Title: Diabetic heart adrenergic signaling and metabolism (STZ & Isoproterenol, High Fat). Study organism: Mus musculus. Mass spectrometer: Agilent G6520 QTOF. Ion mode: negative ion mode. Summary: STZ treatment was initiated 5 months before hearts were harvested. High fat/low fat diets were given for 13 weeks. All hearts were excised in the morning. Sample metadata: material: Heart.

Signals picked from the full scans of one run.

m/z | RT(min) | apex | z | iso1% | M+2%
233.000 | 0.23 | 1.9e3 | - | - | -
233.043 | 0.76 | 1.6e3 | - | - | -
272.884 | 0.83 | 1.7e3 | 1 | 20 | -
233.002 | 0.86 | 2.1e3 | - | - | -
233.041 | 1.26 | 1.6e3 | - | - | -
285.101 | 1.54 | 2.1e3 | - | - | -
465.134 | 1.54 | 1.6e3 | - | - | -
486.254 | 1.64 | 2.3e3 | - | - | -
607.375 | 1.64 | 1.6e3 | - | - | -
502.256 | 1.66 | 2.4e3 | - | - | -
174.062 | 1.66 | 1.6e3 | - | - | -
345.093 | 1.67 | 7.3e3 | 1 | 22 | 49
388.136 | 1.67 | 3.8e3 | - | - | -
447.271 | 1.67 | 2.4e3 | - | - | -
233.046 | 1.67 | 2.4e3 | - | - | -
501.267 | 1.67 | 2.1e3 | - | - | -
432.263 | 1.67 | 1.9e3 | - | - | -
444.235 | 1.67 | 1.7e3 | - | - | -
661.368 | 1.67 | 1.6e3 | - | - | -
325.026 | 1.69 | 6.7e3 | - | - | -
339.037 | 1.69 | 2.8e3 | 1 | 22 | 54
489.276 | 1.69 | 2.8e3 | - | - | -
331.106 | 1.69 | 2.5e3 | - | - | -
431.184 | 1.69 | 2.3e3 | - | - | -
473.271 | 1.69 | 2.2e3 | - | - | -
329.097 | 1.69 | 2.0e3 | - | - | -
531.284 | 1.69 | 1.9e3 | - | - | -
663.345 | 1.69 | 1.7e3 | - | - | -
372.135 | 1.69 | 1.7e3 | - | - | -
288.069 | 1.69 | 1.6e3 | - | - | -
463.269 | 1.69 | 1.6e3 | - | - | -
332.103 | 1.69 | 1.6e3 | - | - | -
247.045 | 1.71 | 8.2e3 | 1 | 16 | 38
274.055 | 1.71 | 5.6e3 | - | - | -
470.257 | 1.71 | 3.6e3 | - | - | -
327.023 | 1.71 | 2.8e3 | - | - | -
529.287 | 1.71 | 2.6e3 | - | - | -
116.968 | 1.71 | 2.3e3 | - | - | -
317.099 | 1.71 | 2.2e3 | - | - | -
402.145 | 1.71 | 2.2e3 | - | - | -
516.275 | 1.71 | 1.6e3 | - | - | -
487.282 | 1.72 | 4.3e3 | - | - | -
188.942 | 1.72 | 3.2e3 | - | - | -
515.285 | 1.72 | 2.5e3 | - | - | -
472.249 | 1.72 | 2.3e3 | - | - | -
389.127 | 1.72 | 2.3e3 | - | - | -
276.053 | 1.72 | 2.2e3 | - | - | -
390.134 | 1.72 | 2.0e3 | - | - | -
449.289 | 1.72 | 1.7e3 | - | - | -
122.970 | 1.74 | 5.4e3 | - | - | -
407.281 | 1.74 | 2.7e3 | - | - | -
517.274 | 1.74 | 2.2e3 | - | - | -
141.019 | 1.75 | 4.2e3 | - | - | -
461.275 | 1.75 | 2.8e3 | - | - | -
513.290 | 1.77 | 2.1e3 | - | - | -
471.257 | 1.77 | 1.6e3 | - | - | -
208.935 | 1.85 | 2.4e3 | - | - | -
160.843 | 1.85 | 1.6e3 | - | - | -
433.296 | 1.87 | 4.7e3 | - | - | -
208.937 | 1.87 | 2.2e3 | - | - | -
416.270 | 1.87 | 2.0e3 | - | - | -
199.806 | 1.87 | 1.8e3 | - | - | -
505.260 | 1.87 | 1.6e3 | - | - | -
197.809 | 1.90 | 3.4e3 | - | - | -
116.963 | 1.90 | 1.8e3 | - | - | -
601.262 | 1.90 | 1.7e3 | - | - | -
195.812 | 1.92 | 3.0e3 | - | - | -
406.167 | 1.92 | 1.9e3 | - | - | -
404.291 | 1.94 | 1.6e3 | - | - | -
118.905 | 1.94 | 1.6e3 | - | - | -
390.289 | 1.95 | 3.3e3 | - | - | -
158.128 | 1.97 | 4.4e3 | 1 | 17 | -
727.995 | 1.97 | 3.2e3 | - | - | -
559.253 | 1.97 | 1.7e3 | - | - | -
113.061 | 1.99 | 1.8e3 | - | - | -
285.271 | 1.99 | 1.7e3 | - | - | -
225.149 | 1.99 | 1.6e3 | - | - | -
255.234 | 2.00 | 4.0e4 | - | - | -
308.297 | 2.00 | 3.9e3 | - | - | -
352.323 | 2.00 | 2.9e3 | 1 | 28 | -
585.335 | 2.00 | 2.9e3 | - | - | -
428.340 | 2.00 | 2.2e3 | - | - | -
443.141 | 2.00 | 2.1e3 | - | - | -
601.252 | 2.00 | 2.1e3 | 1 | 42 | -
404.297 | 2.00 | 1.9e3 | - | - | -
621.319 | 2.00 | 1.7e3 | - | - | -
242.177 | 2.02 | 6.3e4 | - | - | -
157.124 | 2.02 | 4.8e4 | - | - | -
350.308 | 2.02 | 4.3e3 | - | - | -
223.134 | 2.02 | 3.5e3 | - | - | -
226.181 | 2.02 | 3.4e3 | - | - | -
59.016 | 2.04 | 1.1e4 | - | - | -
390.295 | 2.04 | 3.0e3 | - | - | -
368.319 | 2.04 | 2.4e3 | - | - | -
581.961 | 2.04 | 1.7e3 | - | - | -
407.173 | 2.04 | 1.7e3 | - | - | -
256.237 | 2.05 | 7.6e3 | 1 | 13 | -
123.012 | 2.05 | 5.3e3 | - | - | -
93.036 | 2.05 | 4.4e3 | - | - | -
270.208 | 2.05 | 2.6e3 | - | - | -
